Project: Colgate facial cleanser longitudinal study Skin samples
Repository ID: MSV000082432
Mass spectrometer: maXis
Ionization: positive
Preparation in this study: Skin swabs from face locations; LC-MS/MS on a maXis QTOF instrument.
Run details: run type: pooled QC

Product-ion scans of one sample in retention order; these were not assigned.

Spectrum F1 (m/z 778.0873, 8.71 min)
|m/z|int [%]|
|-----|-----|
|118.0935|9|
|175.1342|34|
|233.1815|7|
|240.9637|8|
|313.1977|8|
|355.0674|8|
|367.2736|12|
|389.0004|7|
|389.2558|15|
|447.2856|7|
|512.2501|8|
|561.9670|21|
|562.9084|9|
|693.9958|100|
|695.0073|10|
|736.0428|17|
|737.0351|7|
|778.0895|18|

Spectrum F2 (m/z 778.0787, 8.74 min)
|m/z|int [%]|
|-----|-----|
|101.0959|16|
|115.0769|15|
|117.0922|23|
|118.0947|28|
|155.9732|10|
|175.1301|23|
|187.1269|16|
|233.1687|14|
|301.9729|10|
|305.0277|13|
|315.9395|12|
|439.9782|13|
|541.9686|18|
|561.9701|14|
|693.9844|100|
|694.9769|16|
|736.0330|13|
|778.0729|18|

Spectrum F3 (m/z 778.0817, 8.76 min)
|m/z|int [%]|
|-----|-----|
|117.0908|55|
|175.1329|40|
|203.1271|17|
|225.0417|12|
|233.1664|21|
|244.1611|14|
|274.2075|14|
|337.2961|14|
|337.9462|14|
|349.2574|16|
|389.2549|18|
|449.9556|19|
|693.9883|100|
|694.9874|35|
|736.0206|46|
|737.0202|20|
|759.7812|15|
|778.0828|54|

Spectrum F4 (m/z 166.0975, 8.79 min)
|m/z|int [%]|
|-----|-----|
|120.0840|22|
|124.0879|45|
|126.0670|13|
|166.0989|100|

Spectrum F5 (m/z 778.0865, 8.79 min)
|m/z|int [%]|
|-----|-----|
|115.0651|8|
|117.0890|6|
|125.0876|7|
|175.1326|11|
|243.9355|8|
|263.1261|6|
|264.9382|6|
|285.0214|8|
|315.9394|7|
|349.2640|7|
|432.9873|7|
|541.9680|10|
|542.9508|7|
|693.9962|100|
|694.9839|11|
|695.0069|11|
|736.0436|24|
|778.0880|15|

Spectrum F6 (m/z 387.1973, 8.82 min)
|m/z|int [%]|
|-----|-----|
|259.1104|14|
|259.1804|16|
|286.0737|9|
|287.1478|18|
|326.3133|8|
|327.1380|10|
|331.2141|15|
|354.1444|9|
|368.1158|13|
|370.3193|12|
|371.2323|6|
|385.1895|13|
|385.2687|28|
|385.2856|27|
|387.1955|100|

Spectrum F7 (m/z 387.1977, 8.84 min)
|m/z|int [%]|
|-----|-----|
|98.9862|10|
|125.0555|19|
|193.0806|10|
|278.1737|8|
|309.2317|9|
|339.3351|9|
|341.1971|9|
|372.0487|5|
|385.2622|32|
|385.2975|25|
|387.2022|100|

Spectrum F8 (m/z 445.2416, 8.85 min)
|m/z|int [%]|
|-----|-----|
|141.1620|10|
|215.1619|12|
|225.1796|13|
|295.1357|8|
|301.1399|17|
|313.1299|21|
|325.1631|9|
|359.0487|8|
|369.1842|9|
|377.2452|8|
|401.7833|9|
|429.0817|7|
|431.0861|9|
|443.2426|12|
|443.2861|24|
|443.3346|16|
|443.4186|7|
|445.2424|100|

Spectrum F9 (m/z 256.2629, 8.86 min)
|m/z|int [%]|
|-----|-----|
|119.0817|25|
|163.1151|19|
|167.1426|15|
|172.1766|21|
|195.1314|15|
|203.8900|19|
|220.2163|16|
|256.2605|100|

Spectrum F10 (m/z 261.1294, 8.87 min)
|m/z|int [%]|
|-----|-----|
|200.1956|4|
|242.8827|5|
|259.1190|12|
|261.1310|100|

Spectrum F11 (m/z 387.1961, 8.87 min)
|m/z|int [%]|
|-----|-----|
|143.1192|21|
|148.0600|16|
|181.0822|20|
|197.1165|16|
|208.1560|6|
|235.1006|15|
|251.0402|12|
|339.3391|21|
|341.1926|19|
|380.8459|18|
|385.2691|19|
|385.3141|17|
|387.1948|100|

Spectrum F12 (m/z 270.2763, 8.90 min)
|m/z|int [%]|
|-----|-----|
|98.0730|7|
|153.1304|8|
|191.9982|8|
|209.1161|6|
|209.1835|5|
|211.0612|6|
|233.2196|5|
|252.2010|2|
|270.2743|100|

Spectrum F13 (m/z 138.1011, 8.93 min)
|m/z|int [%]|
|-----|-----|
|137.0679|19|
|138.1001|100|

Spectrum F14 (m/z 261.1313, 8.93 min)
|m/z|int [%]|
|-----|-----|
|200.2106|18|
|252.6164|5|
|261.1275|100|

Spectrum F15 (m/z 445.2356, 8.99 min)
|m/z|int [%]|
|-----|-----|
|107.9655|48|
|149.1338|64|
|177.9570|13|
|191.0704|64|
|202.0422|71|
|204.1750|59|
|245.2254|48|
|264.8502|70|
|296.1185|22|
|299.2441|53|
|344.2673|23|
|360.0259|60|
|399.2299|65|
|443.3398|100|

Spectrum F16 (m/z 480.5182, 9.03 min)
|m/z|int [%]|
|-----|-----|
|159.1121|6|
|193.1926|10|
|197.0772|10|
|202.8210|3|
|256.2595|11|
|260.9273|8|
|282.2243|5|
|284.2885|9|
|295.9783|6|
|351.1500|6|
|363.1142|3|
|395.0117|3|
|441.0641|6|
|478.2626|9|
|478.4521|8|
|480.5153|100|

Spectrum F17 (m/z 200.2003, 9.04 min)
|m/z|int [%]|
|-----|-----|
|200.1993|100|

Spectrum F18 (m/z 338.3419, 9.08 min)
|m/z|int [%]|
|-----|-----|
|95.0869|68|
|156.0536|17|
|163.1510|99|
|164.1519|100|
|221.1096|45|
|258.0059|42|
|267.1189|49|
|279.1273|59|
|291.2175|64|
|295.1591|58|
|302.2119|71|

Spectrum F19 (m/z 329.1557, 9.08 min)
|m/z|int [%]|
|-----|-----|
|162.0199|35|
|270.2798|27|
|275.1925|8|
|283.1492|21|
|304.0432|5|
|308.8325|19|
|327.2520|23|
|329.1530|100|

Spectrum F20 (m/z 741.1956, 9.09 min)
|m/z|int [%]|
|-----|-----|
|225.0417|15|
|239.0942|38|
|281.0510|16|
|285.0060|12|
|299.0590|100|
|300.0603|28|
|301.0572|18|
|344.9732|15|
|355.0701|29|
|356.0718|13|
|359.0273|19|
|415.0350|11|
|416.0334|10|
|429.0855|37|
|430.0886|20|
|503.1071|68|
|504.1053|24|
|505.1000|25|

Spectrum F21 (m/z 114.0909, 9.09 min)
|m/z|int [%]|
|-----|-----|
|113.0713|29|
|114.0622|12|
|114.0914|100|
|114.1592|3|

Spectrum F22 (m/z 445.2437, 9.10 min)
|m/z|int [%]|
|-----|-----|
|169.0908|17|
|223.0716|31|
|225.1103|25|
|275.0606|21|
|279.1210|5|
|289.1114|22|
|307.1951|25|
|309.1573|27|
|342.9976|18|
|361.0215|16|
|443.2679|13|
|443.3390|40|
|443.5111|12|
|445.2481|100|

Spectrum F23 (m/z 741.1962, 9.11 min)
|m/z|int [%]|
|-----|-----|
|239.0974|26|
|281.0493|12|
|285.0081|9|
|299.0602|100|
|300.0634|28|
|301.0627|14|
|341.0198|10|
|355.0712|23|
|357.0666|10|
|359.0279|18|
|369.1210|10|
|415.0356|13|
|417.0341|10|
|429.0897|47|
|503.1078|62|
|504.1089|27|
|505.1039|19|
|506.1080|12|

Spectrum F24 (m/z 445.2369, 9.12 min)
|m/z|int [%]|
|-----|-----|
|84.0559|13|
|95.0818|16|
|125.0222|6|
|211.0985|8|
|223.0620|10|
|237.1814|8|
|275.0495|11|
|341.0408|10|
|384.3400|9|
|399.2325|9|
|432.0864|11|
|443.2211|15|
|443.3322|47|
|445.2406|100|

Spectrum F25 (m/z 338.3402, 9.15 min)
|m/z|int [%]|
|-----|-----|
|95.0844|41|
|321.3145|100|
|336.3284|34|

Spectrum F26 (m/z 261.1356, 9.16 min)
|m/z|int [%]|
|-----|-----|
|110.0960|37|
|165.1350|92|
|184.8913|100|
|185.1760|63|
|201.1120|92|

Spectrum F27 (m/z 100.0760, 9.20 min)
|m/z|int [%]|
|-----|-----|
|100.0759|100|
|100.1132|11|

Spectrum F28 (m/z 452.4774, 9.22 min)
|m/z|int [%]|
|-----|-----|
|200.1970|12|
|208.0996|8|
|249.0677|11|
|435.3290|14|
|448.5095|4|
|452.4751|100|

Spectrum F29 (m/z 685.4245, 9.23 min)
|m/z|int [%]|
|-----|-----|
|157.1251|6|
|185.0776|7|
|257.1381|5|
|286.1028|5|
|347.0196|5|
|354.9184|4|
|372.1105|7|
|385.1337|7|
|414.3055|4|
|447.2885|4|
|473.3169|6|
|496.2788|5|
|535.4184|4|
|600.4714|4|
|640.0057|5|
|683.4589|5|
|683.5443|4|
|685.4280|100|

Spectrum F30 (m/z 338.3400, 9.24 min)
|m/z|int [%]|
|-----|-----|
|109.0956|36|
|169.0838|38|
|176.0779|22|
|177.1604|80|
|185.1934|32|
|198.1784|34|
|249.1387|34|
|261.2725|47|
|303.3040|25|
|315.9449|27|
|321.1826|8|
|321.3020|49|
|338.3353|100|

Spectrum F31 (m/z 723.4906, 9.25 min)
|m/z|int [%]|
|-----|-----|
|157.1206|6|
|251.0441|10|
|327.0763|16|
|383.1391|11|
|384.1397|6|
|439.2012|28|
|440.2060|9|
|495.2640|43|
|496.2706|13|
|551.3276|25|
|552.3215|7|
|607.3919|29|
|608.3890|12|
|663.4496|100|
|664.4567|33|
|665.4560|7|
|685.4377|13|
|686.4553|4|

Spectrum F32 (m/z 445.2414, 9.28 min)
|m/z|int [%]|
|-----|-----|
|147.0611|15|
|173.1015|11|
|213.1447|23|
|327.1712|11|
|347.2746|14|
|359.0218|19|
|371.3220|10|
|423.8576|7|
|443.2153|11|
|443.3201|42|
|445.2434|100|

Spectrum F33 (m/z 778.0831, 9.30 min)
|m/z|int [%]|
|-----|-----|
|203.1349|11|
|232.9189|9|
|236.9622|8|
|245.9354|10|
|297.9310|16|
|299.0635|19|
|358.9776|8|
|409.9389|9|
|449.9705|9|
|561.9650|32|
|663.4541|12|
|693.9966|100|
|695.0055|9|
|736.0369|21|
|737.0616|8|
|760.7798|8|
|775.6094|8|
|778.0787|29|

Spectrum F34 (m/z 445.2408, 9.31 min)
|m/z|int [%]|
|-----|-----|
|95.0469|77|
|119.0854|100|
|123.1146|84|
|271.1328|49|
|279.0873|58|
|287.1547|59|
|367.2093|60|
|384.2932|36|
|401.3195|33|
|443.3335|44|

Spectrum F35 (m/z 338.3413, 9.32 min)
|m/z|int [%]|
|-----|-----|
|109.0675|27|
|114.0932|92|
|209.1551|82|
|218.1508|41|
|218.1997|39|
|276.1340|11|
|278.1839|52|
|279.2713|65|
|296.2524|49|
|321.3151|100|
|322.3234|42|

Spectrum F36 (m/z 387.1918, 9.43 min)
|m/z|int [%]|
|-----|-----|
|100.1116|61|
|250.1503|48|
|256.1832|39|
|281.2368|33|
|283.1074|53|
|311.2949|13|
|327.2195|36|
|341.2077|19|
|367.2109|43|
|369.2593|37|
|385.1787|36|
|385.2080|38|
|385.2594|100|

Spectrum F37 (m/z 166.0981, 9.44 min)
|m/z|int [%]|
|-----|-----|
|120.0788|26|
|141.9724|29|
|166.0945|100|

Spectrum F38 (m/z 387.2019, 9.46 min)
|m/z|int [%]|
|-----|-----|
|233.1947|9|
|341.1775|15|
|341.1987|13|
|347.2505|8|
|385.1799|12|
|385.2533|24|
|385.2851|15|
|387.1978|100|

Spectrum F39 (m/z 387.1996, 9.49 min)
|m/z|int [%]|
|-----|-----|
|119.0771|29|
|123.0419|26|
|123.0766|4|
|123.1146|26|
|157.1212|16|
|160.1147|16|
|167.1433|27|
|213.1137|17|
|223.0655|25|
|275.0888|20|
|275.1701|14|
|339.3282|6|
|341.2017|9|
|385.0979|19|
|385.1703|46|
|385.2530|12|
|387.2010|100|

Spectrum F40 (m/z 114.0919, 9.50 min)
|m/z|int [%]|
|-----|-----|
|113.0729|13|
|114.0315|8|
|114.0561|10|
|114.0924|100|
|114.1269|1|

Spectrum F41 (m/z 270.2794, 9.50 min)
|m/z|int [%]|
|-----|-----|
|90.0561|77|
|225.1011|60|
|229.1248|67|
|233.1243|100|
|240.2279|15|

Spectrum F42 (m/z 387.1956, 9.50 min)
|m/z|int [%]|
|-----|-----|
|123.0744|6|
|159.1023|9|
|195.1045|17|
|204.1402|10|
|211.0901|10|
|283.1393|4|
|299.0610|10|
|301.2272|8|
|326.2723|5|
|329.1997|10|
|339.3376|8|
|341.1984|21|
|341.3416|8|
|369.2495|9|
|385.1862|3|
|385.2554|13|
|385.2886|10|
|387.1985|100|

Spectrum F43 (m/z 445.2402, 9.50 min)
|m/z|int [%]|
|-----|-----|
|175.1485|57|
|187.1487|38|
|271.0947|78|
|341.2000|38|
|343.9949|11|
|352.8492|60|
|361.0334|64|
|398.1833|53|
|399.2257|100|
|443.3307|59|

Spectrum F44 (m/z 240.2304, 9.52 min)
|m/z|int [%]|
|-----|-----|
|83.0858|100|
|133.0870|78|
|238.0986|72|

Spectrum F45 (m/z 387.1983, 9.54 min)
|m/z|int [%]|
|-----|-----|
|81.0661|20|
|85.1003|18|
|111.1199|26|
|157.0971|28|
|207.2027|12|
|223.0606|19|
|226.0479|20|
|255.0956|12|
|255.1604|10|
|296.1932|21|
|297.0795|22|
|327.1509|12|
|341.1994|10|
|343.1895|11|
|385.2615|14|
|385.2873|10|
|387.2008|100|

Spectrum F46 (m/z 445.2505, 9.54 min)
|m/z|int [%]|
|-----|-----|
|104.0725|39|
|118.0895|56|
|148.9981|29|
|197.0741|34|
|209.1202|41|
|227.0178|38|
|229.1662|31|
|244.1084|22|
|249.1308|30|
|315.2676|25|
|359.0261|26|
|360.0171|26|
|370.2001|36|
|399.2355|25|
|427.3762|50|
|429.0928|32|
|443.3295|100|

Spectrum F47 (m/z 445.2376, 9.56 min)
|m/z|int [%]|
|-----|-----|
|127.1539|19|
|162.9622|23|
|209.1253|29|
|235.1352|23|
|265.1827|22|
|276.1271|14|
|283.1503|17|
|324.9712|20|
|341.1954|20|
|353.2188|17|
|359.0235|13|
|408.2444|30|
|429.0867|34|
|442.3192|25|
|443.1728|23|
|443.2178|19|
|443.3362|65|
|445.2420|100|

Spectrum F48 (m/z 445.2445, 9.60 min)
|m/z|int [%]|
|-----|-----|
|99.1163|14|
|125.0660|10|
|129.1460|4|
|211.2010|4|
|215.1202|4|
|217.1354|10|
|265.1952|20|
|283.1527|16|
|295.7996|12|
|325.1508|12|
|329.1192|13|
|371.1396|10|
|429.1083|12|
|430.0741|12|
|442.2195|18|
|443.3120|13|
|443.3459|21|
|445.2464|100|

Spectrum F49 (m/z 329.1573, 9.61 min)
|m/z|int [%]|
|-----|-----|
|97.0645|12|
|107.0882|22|
|113.0609|15|
|147.1115|15|
|157.1012|20|
|209.1134|14|
|225.1537|11|
|235.0896|10|
|250.1603|20|
|262.8954|6|
|285.0943|15|
|285.1395|14|
|291.1936|9|
|293.2917|9|
|310.1708|20|
|327.2174|12|
|327.2514|17|
|329.1554|100|

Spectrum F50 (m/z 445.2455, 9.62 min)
|m/z|int [%]|
|-----|-----|
|113.0587|38|
|113.1370|21|
|132.1106|36|
|171.1154|31|
|171.1353|52|
|202.0756|21|
|215.1256|35|
|253.1366|30|
|295.2240|30|
|299.1447|13|
|335.2201|29|
|341.1525|34|
|343.9884|41|
|401.2395|28|
|414.0496|24|
|430.0778|21|
|443.3222|100|
|443.3833|37|

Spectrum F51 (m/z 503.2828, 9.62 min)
|m/z|int [%]|
|-----|-----|
|99.0772|16|
|119.0823|14|
|125.1318|14|
|185.0836|16|
|215.1075|7|
|411.2860|11|
|415.1941|4|
|427.1857|6|
|447.3088|7|
|447.4185|24|
|457.2886|11|
|500.3315|9|
|501.3107|7|
|501.3460|10|
|501.4244|8|
|501.4614|3|
|503.2839|100|

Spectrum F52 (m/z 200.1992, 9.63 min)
|m/z|int [%]|
|-----|-----|
|134.1021|75|
|158.0417|100|
|178.9572|100|
|193.0000|43|

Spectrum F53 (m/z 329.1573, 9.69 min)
|m/z|int [%]|
|-----|-----|
|135.1110|19|
|181.1059|19|
|184.1015|20|
|199.1732|21|
|209.1561|17|
|235.8884|16|
|237.1456|7|
|250.1862|10|
|251.1327|11|
|251.1975|26|
|263.8907|5|
|273.1684|4|
|281.8947|12|
|300.2550|15|
|327.2572|22|
|329.1554|100|

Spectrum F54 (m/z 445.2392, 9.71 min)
|m/z|int [%]|
|-----|-----|
|82.9915|32|
|99.0467|24|
|109.0734|35|
|163.0730|15|
|193.1164|19|
|244.1702|12|
|247.1357|18|
|266.1869|15|
|295.1953|25|
|336.2572|14|
|341.2075|17|
|380.0419|14|
|443.0084|13|
|443.1759|15|
|443.2172|11|
|443.2824|19|
|443.3391|12|
|445.2345|100|

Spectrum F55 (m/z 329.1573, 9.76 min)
|m/z|int [%]|
|-----|-----|
|85.0280|28|
|115.0721|20|
|282.2836|19|
|283.1451|25|
|326.1798|14|
|327.2577|17|
|327.3013|16|
|329.1555|100|

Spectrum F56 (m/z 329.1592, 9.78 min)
|m/z|int [%]|
|-----|-----|
|123.0809|28|
|136.0838|13|
|209.1485|12|
|220.1155|21|
|251.1280|11|
|270.2774|11|
|295.2236|11|
|309.1727|24|
|309.2227|18|
|327.2614|17|
|329.1560|100|

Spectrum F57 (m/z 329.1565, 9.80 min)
|m/z|int [%]|
|-----|-----|
|98.9847|12|
|125.1017|14|
|197.0898|5|
|217.0952|13|
|227.0499|12|
|251.9307|14|
|268.2574|14|
|270.2711|12|
|329.1595|100|

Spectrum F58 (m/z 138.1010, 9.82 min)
|m/z|int [%]|
|-----|-----|
|94.0385|100|

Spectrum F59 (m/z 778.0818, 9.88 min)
|m/z|int [%]|
|-----|-----|
|127.0673|9|
|173.1171|14|
|246.9251|11|
|285.8220|12|
|311.2937|9|
|317.9335|12|
|348.2510|15|
|357.9500|13|
|389.9486|9|
|449.9529|12|
|449.9830|9|
|487.3325|13|
|509.3524|9|
|581.9843|12|
|605.5466|12|
|693.9844|100|
|694.9876|24|
|778.0797|40|

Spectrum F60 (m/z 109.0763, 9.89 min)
|m/z|int [%]|
|-----|-----|
|98.9513|67|
|109.0752|100|

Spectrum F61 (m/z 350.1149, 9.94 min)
|m/z|int [%]|
|-----|-----|
|179.0236|18|
|210.0111|21|
|227.0327|10|
|268.0612|100|
|269.0573|9|
|270.0657|27|
|281.1418|16|
|289.0900|13|
|294.1011|11|
|309.0865|88|
|310.0901|63|
|311.0818|44|
|331.9623|12|
|334.2285|10|
|348.3371|14|
|350.1145|13|

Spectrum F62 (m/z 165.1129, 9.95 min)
|m/z|int [%]|
|-----|-----|
|115.9610|28|
|125.0831|12|
|148.0891|22|
|165.1122|100|

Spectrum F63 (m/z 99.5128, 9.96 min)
|m/z|int [%]|
|-----|-----|
|84.9478|19|
|87.0045|28|
|88.0055|26|
|89.0027|33|
|90.9491|20|
|92.9459|16|
|97.0092|100|
|98.0017|23|

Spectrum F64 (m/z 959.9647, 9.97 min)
|m/z|int [%]|
|-----|-----|
|220.9327|1|
|244.8945|1|
|258.8952|1|
|263.8564|2|
|285.1279|2|
|338.1478|1|
|396.1412|1|
|404.9647|2|
|482.8116|1|
|523.2907|1|
|526.7873|1|
|527.1115|2|
|637.6592|1|
|688.8772|1|
|789.9757|1|
|790.0296|1|
|852.4753|1|
|959.9686|100|

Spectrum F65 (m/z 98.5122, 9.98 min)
|m/z|int [%]|
|-----|-----|
|87.0032|100|
|88.0070|53|
|89.9656|38|
|97.0067|88|

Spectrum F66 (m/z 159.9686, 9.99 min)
|m/z|int [%]|
|-----|-----|
|113.9643|20|
|115.9243|9|
|117.9252|18|
|131.9688|22|
|132.9732|21|
|135.9741|9|
|141.9622|13|
|149.9901|19|
|151.9523|19|
|159.9658|100|

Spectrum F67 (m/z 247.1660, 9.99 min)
|m/z|int [%]|
|-----|-----|
|109.1018|7|
|124.0873|87|
|131.9711|5|
|165.1181|16|
|186.8915|5|
|190.1122|7|
|206.1457|4|
|207.1425|14|
|219.9615|4|
|220.8954|5|
|223.0377|6|
|226.8852|6|
|228.8928|6|
|228.9365|6|
|234.8837|6|
|247.1695|100|

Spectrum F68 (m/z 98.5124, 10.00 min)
|m/z|int [%]|
|-----|-----|
|78.0033|74|
|87.0039|100|
|88.0064|92|
|90.9453|82|
|92.9510|35|
|96.0097|90|
|97.0101|43|

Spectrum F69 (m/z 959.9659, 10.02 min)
|m/z|int [%]|
|-----|-----|
|177.0884|3|
|186.8610|2|
|214.9246|3|
|219.8677|2|
|282.8895|2|
|295.1821|2|
|321.9103|2|
|345.7230|2|
|453.7492|3|
|457.0769|2|
|466.7822|2|
|578.3283|2|
|645.0003|2|
|654.5474|2|
|677.9830|2|
|713.9578|2|
|958.0000|3|
|959.9684|100|
